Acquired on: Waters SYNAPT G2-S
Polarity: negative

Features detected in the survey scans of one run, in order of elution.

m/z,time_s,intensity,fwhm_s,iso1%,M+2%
783.833,52,2.7e2,7,-,-
740.845,53,1.6e3,4,-,-
834.838,53,1.4e3,4,-,-
468.896,53,1.4e3,6,-,-
826.849,53,1.3e3,4,-,-
970.813,53,1.2e3,4,21,-
1030.813,53,9.9e2,4,-,-
444.892,53,9.2e2,7,-,-
254.926,53,8.5e2,40,-,-
923.815,53,7.8e2,4,-,-
1072.790,53,7.1e2,4,-,-
1148.768,53,7.1e2,4,-,-
390.899,53,6.7e2,8,-,-
895.342,53,6.6e2,4,-,-
1038.798,53,6.2e2,4,-,-
332.922,53,5.4e2,4,-,-
626.871,53,4.9e2,4,-,-
1174.777,53,4.7e2,4,-,-
1033.783,53,4.0e2,4,99,-
594.845,53,2.4e2,7,-,-
322.910,54,1.1e3,8,-,-
1012.796,54,8.6e2,4,-,-
458.885,54,7.4e2,10,-,-
798.807,54,5.8e2,6,-,-
480.871,54,4.4e2,12,-,-
934.776,54,4.4e2,6,-,-
1122.747,54,3.2e2,4,-,-
990.805,55,1.2e3,5,-,-
854.813,55,7.4e2,8,-,-
802.814,55,5.7e2,6,-,-
114.989,55,3.2e2,18,-,-
326.904,57,1.7e3,5,-,-
258.915,57,1.6e3,7,-,-
190.929,57,1.4e3,6,-,-
226.966,57,9.6e2,6,-,-
160.976,57,8.7e2,4,-,-
284.931,57,8.5e2,8,-,-
598.853,57,8.3e2,7,-,-
352.918,57,7.8e2,8,-,-
178.949,57,7.5e2,6,-,-
146.939,57,7.2e2,5,-,-
294.954,57,6.7e2,4,-,-
420.905,57,6.6e2,6,-,-
102.972,57,6.3e2,5,-,-
368.889,57,5.7e2,8,-,-
488.892,57,5.7e2,8,-,-
462.878,57,5.2e2,5,-,-
610.826,57,3.8e2,5,-,-
396.891,57,3.7e2,6,-,-
914.788,57,3.4e2,8,-,-
194.905,58,1.1e3,6,-,-
240.911,58,9.1e2,4,-,-
398.867,58,8.8e2,8,-,-
466.855,58,7.2e2,4,-,-
150.915,58,7.0e2,8,-,-
556.881,58,5.1e2,11,-,-
184.950,58,4.1e2,4,-,-
216.944,58,4.0e2,22,-,-
392.851,58,3.9e2,5,-,-
504.864,58,3.9e2,5,-,-
180.878,59,1.7e3,8,-,-
166.910,59,6.0e2,10,-,-
534.840,59,4.9e2,6,-,-
430.840,59,4.1e2,4,-,-
182.955,59,4.0e2,10,-,-
114.936,59,3.3e2,5,-,-
696.796,59,2.7e2,8,-,-
196.921,59,2.6e2,12,-,-
529.952,60,1.0e3,18,-,-
597.937,60,6.5e2,17,-,-
368.984,60,5.0e2,17,-,-
716.814,60,3.1e2,11,-,-
407.851,60,2.9e2,6,-,-
435.854,60,2.8e2,4,-,-
384.877,60,2.6e2,13,-,-
243.946,60,2.5e2,6,-,-
520.850,60,2.4e2,11,-,-
289.885,61,8.6e2,26,-,-
461.964,61,8.1e2,12,-,-
619.920,61,5.7e2,36,-,-
167.918,61,4.1e2,8,-,-
507.808,61,3.5e2,32,-,-
237.871,61,3.3e2,18,-,-
271.874,61,2.6e2,4,-,-
140.978,62,7.4e2,4,-,-
458.891,62,3.1e2,13,-,-
261.890,62,2.4e2,21,-,-
436.971,63,4.5e2,10,-,-
687.906,63,4.4e2,27,-,-
238.870,63,4.2e2,57,-,-
186.939,63,3.9e2,19,-,-
339.867,64,1.1e3,181,-,-
476.842,64,3.1e2,8,-,-
452.874,64,3.0e2,14,-,-
317.880,64,2.6e2,6,-,-
292.985,65,1.0e3,4,-,-
360.974,65,7.5e2,6,-,-
240.871,65,4.7e2,36,-,-
89.025,65,4.7e2,7,-,-
194.940,65,2.9e2,18,-,-
421.811,65,2.8e2,8,-,-
157.012,66,1.1e3,5,-,-
218.982,66,9.2e2,8,-,-
602.861,66,5.0e2,27,-,-
716.803,68,3.5e2,9,-,-
858.808,68,3.4e2,10,-,-
926.789,68,3.3e2,14,-,-
271.876,68,3.2e2,5,-,-
838.749,68,2.9e2,12,-,-
94.981,68,2.5e2,10,-,-
602.830,69,4.9e2,10,-,-
322.899,69,3.7e2,10,-,-
748.786,69,3.6e2,14,-,-
730.817,69,3.5e2,9,-,-
322.862,69,3.0e2,6,-,-
252.937,69,2.9e2,84,-,-
656.827,69,2.5e2,9,-,-
648.827,70,4.5e2,7,-,-
248.907,70,3.8e2,22,-,-
408.852,70,2.8e2,11,-,-
890.772,70,2.8e2,16,-,-
498.828,70,2.5e2,16,-,-
216.099,71,4.4e2,4,-,-
694.760,71,3.3e2,16,-,-
682.809,71,3.0e2,18,-,-
818.776,71,2.8e2,11,-,-
694.859,71,2.5e2,17,-,-
754.814,71,2.5e2,8,-,-
502.905,72,6.4e2,18,-,-
416.896,72,3.9e2,18,-,-
397.859,72,3.3e2,28,-,-
311.935,72,2.8e2,7,-,-
557.787,72,2.7e2,6,-,-
376.086,72,2.6e2,18,-,-
534.839,73,4.9e2,19,-,-
354.923,73,4.1e2,8,-,-
608.838,73,2.9e2,17,-,-
626.872,73,2.9e2,11,-,-
330.880,74,7.1e2,14,-,-
534.874,74,5.7e2,15,-,-
738.795,74,3.5e2,19,-,-
326.903,74,3.1e2,48,-,-
548.858,74,2.6e2,6,-,-
340.867,75,3.7e2,58,-,-
230.955,75,3.6e2,55,-,-
529.791,75,3.5e2,11,-,-
94.981,75,2.9e2,22,-,-
406.866,75,2.7e2,6,-,-
490.899,75,2.6e2,6,-,-
644.853,75,2.5e2,12,-,-
520.856,76,3.4e2,8,-,-
303.846,76,3.2e2,24,-,-
812.802,76,3.1e2,23,-,-
598.848,76,2.8e2,13,-,-
376.881,77,4.0e2,24,-,-
452.878,77,3.9e2,7,-,-
702.783,77,3.6e2,21,-,-
276.948,77,3.2e2,24,-,-
244.890,77,3.1e2,8,-,-
148.900,77,2.8e2,25,-,-
508.875,79,5.0e2,16,-,-
268.959,79,4.1e2,7,-,-
750.789,79,2.5e2,15,-,-
732.816,79,2.5e2,33,-,-
274.976,80,1.6e3,7,-,-
139.001,80,1.2e3,7,-,-
342.962,80,9.9e2,7,-,-
478.937,80,7.3e2,11,-,-
546.926,80,6.4e2,9,-,-
404.933,80,5.0e2,6,-,-
612.810,80,4.5e2,16,-,-
336.947,80,4.1e2,8,-,-
117.019,80,3.2e2,9,-,-
472.920,80,3.2e2,7,-,-
614.912,80,2.9e2,16,-,-
634.799,80,2.7e2,25,-,-
184.950,80,2.7e2,7,-,-
200.972,81,6.8e2,6,-,-
502.900,81,5.9e2,22,-,-
248.899,81,3.0e2,6,-,-
556.880,81,2.7e2,13,-,-
358.935,82,4.0e2,45,-,-
544.826,82,3.6e2,17,-,-
404.014,82,2.9e2,13,-,-
732.773,82,2.6e2,8,-,-
162.956,82,2.6e2,27,-,-
240.929,83,4.1e2,29,-,-
451.882,83,3.3e2,30,-,-
320.924,83,3.1e2,91,-,-
344.936,83,3.0e2,56,-,-
844.765,83,2.7e2,9,-,-
644.847,84,3.6e2,25,-,-
680.790,84,3.4e2,11,-,-
498.825,84,3.3e2,7,-,-
407.850,84,2.6e2,19,-,-
526.866,85,5.6e2,17,-,-
822.787,85,3.7e2,53,-,-
676.826,85,2.8e2,11,-,-
384.875,85,2.6e2,15,-,-
611.812,86,2.8e2,4,-,-
662.838,86,2.8e2,14,-,-
515.895,86,2.7e2,34,-,-
686.812,87,4.5e2,35,-,-
237.871,87,3.0e2,97,-,-
480.872,87,2.9e2,7,-,-
620.856,88,3.0e2,36,-,-
184.950,88,2.9e2,7,-,-
210.950,90,3.1e2,23,-,-
588.838,90,3.0e2,18,-,-
718.798,90,2.9e2,9,-,-
376.085,90,2.5e2,12,-,-
458.877,91,4.2e2,17,-,-
796.834,91,3.6e2,57,-,-
634.794,91,2.9e2,24,-,-
742.763,91,2.5e2,9,-,-
657.887,91,2.5e2,11,-,-
784.801,92,3.0e2,16,-,-
748.783,92,3.0e2,16,-,-
524.886,93,1.3e3,112,-,-
752.796,93,2.8e2,13,-,-
864.748,93,2.8e2,6,-,-
332.921,93,2.5e2,8,-,-
619.830,93,2.4e2,13,-,-
322.913,94,5.9e2,8,-,-
716.811,94,4.1e2,43,-,-
828.806,94,3.3e2,20,-,-
666.819,94,2.6e2,20,-,-
254.918,95,9.2e2,14,-,-
181.977,95,4.3e2,32,-,-
692.832,95,4.2e2,47,-,-
796.774,95,2.7e2,7,-,-
670.814,96,4.4e2,40,-,-
159.894,96,3.8e2,17,-,-
475.836,96,3.2e2,15,-,-
488.892,96,3.0e2,44,-,-
556.856,96,3.0e2,14,-,-
316.887,96,2.9e2,14,-,-
676.787,96,2.9e2,13,-,-
281.248,96,2.8e2,20,-,-
812.795,96,2.7e2,17,-,-
629.815,96,2.4e2,6,-,-
271.874,97,3.7e2,20,-,-
844.766,97,3.0e2,10,-,-
488.897,97,3.0e2,11,-,-
546.831,97,2.8e2,39,-,-
460.837,97,2.7e2,14,-,-
655.845,97,2.5e2,7,-,-
248.909,97,2.4e2,9,-,-
352.919,98,6.3e2,25,-,-
176.960,98,3.8e2,35,-,-
534.849,98,3.0e2,13,-,-
826.746,98,2.4e2,7,-,-
664.834,99,4.8e2,18,-,-
544.822,99,3.5e2,20,-,-
476.839,99,3.2e2,54,-,-
156.895,99,2.8e2,102,-,-
421.811,99,2.7e2,34,-,-
618.826,101,6.6e2,10,-,-
529.953,101,5.2e2,10,-,-
680.802,101,5.0e2,34,-,-
822.774,101,2.9e2,14,-,-
187.007,101,2.7e2,82,-,-
452.886,101,2.5e2,10,-,-
360.913,102,1.5e3,260,-,-
390.891,102,5.3e2,34,-,-
150.937,102,4.3e2,25,-,-
384.874,102,3.7e2,20,-,-
276.948,102,3.7e2,18,-,-
750.790,102,3.4e2,5,-,-
519.871,102,3.2e2,110,-,-
558.885,102,2.9e2,15,-,-
880.789,102,2.6e2,8,-,-
428.900,103,1.0e3,40,-,-
686.810,103,4.8e2,13,-,-
482.854,103,4.5e2,21,-,-
670.805,103,2.5e2,12,-,-
502.903,104,7.4e2,79,-,-
644.843,104,4.0e2,10,-,-
760.816,104,3.6e2,31,-,-
210.950,104,3.2e2,24,-,-
556.857,104,3.2e2,36,-,-
738.796,104,3.1e2,9,72,-
195.913,104,3.0e2,40,-,-
558.792,104,2.7e2,14,-,-
734.804,104,2.6e2,15,-,-
896.794,104,2.4e2,9,-,-
586.856,105,1.7e3,279,-,-
458.882,105,4.3e2,24,-,-
890.776,105,3.4e2,27,-,-
570.889,106,4.5e2,32,-,-
206.898,106,3.4e2,30,-,-
358.874,106,2.9e2,16,-,-
746.771,106,2.5e2,11,-,-
550.842,107,6.1e2,15,-,-
228.893,107,3.2e2,10,-,-
317.881,107,2.8e2,15,-,-
407.847,107,2.5e2,15,-,-
254.927,108,6.6e2,14,-,-
608.840,108,3.2e2,24,-,-
760.829,108,3.0e2,11,-,-
926.788,108,2.9e2,21,-,-
786.840,108,2.7e2,42,-,-
688.810,108,2.5e2,16,-,-
416.895,109,2.8e2,26,-,-
658.811,109,2.8e2,9,-,-
480.869,109,2.7e2,11,-,-
134.960,109,2.5e2,13,-,-
602.823,110,4.0e2,53,-,-
744.775,110,3.3e2,12,-,-
728.847,112,5.4e2,13,-,-
738.802,112,4.7e2,7,-,-
452.874,112,3.5e2,17,-,-
630.884,112,3.3e2,74,-,-
132.928,112,3.2e2,26,-,-
186.939,112,3.1e2,12,-,-
686.818,113,6.9e2,7,-,-
344.875,113,3.3e2,74,-,-
776.763,113,3.2e2,10,-,-
768.760,113,2.8e2,12,-,-
410.858,113,2.6e2,12,-,-
214.914,113,2.6e2,36,-,-
542.818,113,2.5e2,7,-,-
592.873,114,1.2e3,144,-,-
244.887,114,4.9e2,24,-,-
534.840,114,4.8e2,33,-,-
644.852,114,3.1e2,15,-,-
588.840,114,2.8e2,14,-,-
544.822,115,3.2e2,10,-,-
682.810,115,2.7e2,11,-,-
844.766,115,2.5e2,19,-,-
583.881,115,2.5e2,23,-,-
722.831,116,7.8e2,45,-,-
528.858,116,6.8e2,53,-,-
596.846,116,6.3e2,110,-,-
676.793,116,3.6e2,18,-,-
748.784,116,3.5e2,43,-,-
184.950,116,3.2e2,17,-,-
646.854,116,2.7e2,15,-,-
406.865,116,2.5e2,10,-,-
324.860,116,2.5e2,7,-,-
104.954,116,2.5e2,28,-,-
755.895,116,2.5e2,30,-,-
528.860,117,7.0e2,16,-,-
838.756,117,3.7e2,19,-,-
828.804,117,3.1e2,6,-,-
770.772,117,2.9e2,21,-,-
484.881,117,2.5e2,29,-,-
660.860,118,7.3e2,123,-,-
271.875,118,3.6e2,29,-,-
750.790,118,3.4e2,20,-,-
806.786,118,3.4e2,63,-,-
604.870,118,3.3e2,43,-,-
566.813,118,3.1e2,50,-,-
311.934,118,3.1e2,58,-,-
478.846,118,2.6e2,34,-,-
298.942,119,1.6e3,205,-,-
744.817,119,4.0e2,28,-,-
816.772,119,3.8e2,15,-,-
812.806,119,2.9e2,20,-,-
400.908,119,2.7e2,10,-,-
948.770,119,2.6e2,14,-,-
234.872,120,3.8e2,20,-,-
548.836,120,3.0e2,18,-,-
262.855,120,2.9e2,9,-,-
796.838,120,2.7e2,13,-,-
598.850,120,2.7e2,7,-,-
452.862,120,2.7e2,27,-,-
614.821,120,2.5e2,20,-,-
648.828,121,6.4e2,16,-,-
858.805,121,3.9e2,55,-,-
678.800,121,3.8e2,13,-,-
697.803,121,3.8e2,17,-,-
700.778,123,3.7e2,16,-,-
864.821,123,3.5e2,11,-,-
676.829,123,3.3e2,7,-,-
407.850,123,3.0e2,18,-,-
226.878,123,2.8e2,57,-,-
616.823,124,4.0e2,22,-,-
262.929,124,3.3e2,8,-,-
638.872,124,3.3e2,14,-,-
308.891,125,5.1e2,43,-,-
702.790,125,3.7e2,11,-,-
556.880,125,3.5e2,41,-,-
682.835,125,2.5e2,29,-,-
186.930,126,1.0e3,137,-,-
724.877,126,5.4e2,6,-,-
754.797,126,4.9e2,8,-,-
670.812,126,4.1e2,13,-,-
316.887,126,3.3e2,9,-,-
354.924,126,2.5e2,62,-,-
790.816,127,5.7e2,23,-,-
502.897,127,5.5e2,10,-,-
624.843,127,4.1e2,22,-,-
612.810,127,3.6e2,16,-,-
732.817,127,3.3e2,26,-,-
444.892,127,2.9e2,18,-,-
162.956,127,2.8e2,60,-,-
153.017,128,3.8e2,7,-,-
610.807,128,3.7e2,38,-,-
852.787,128,2.6e2,7,-,-
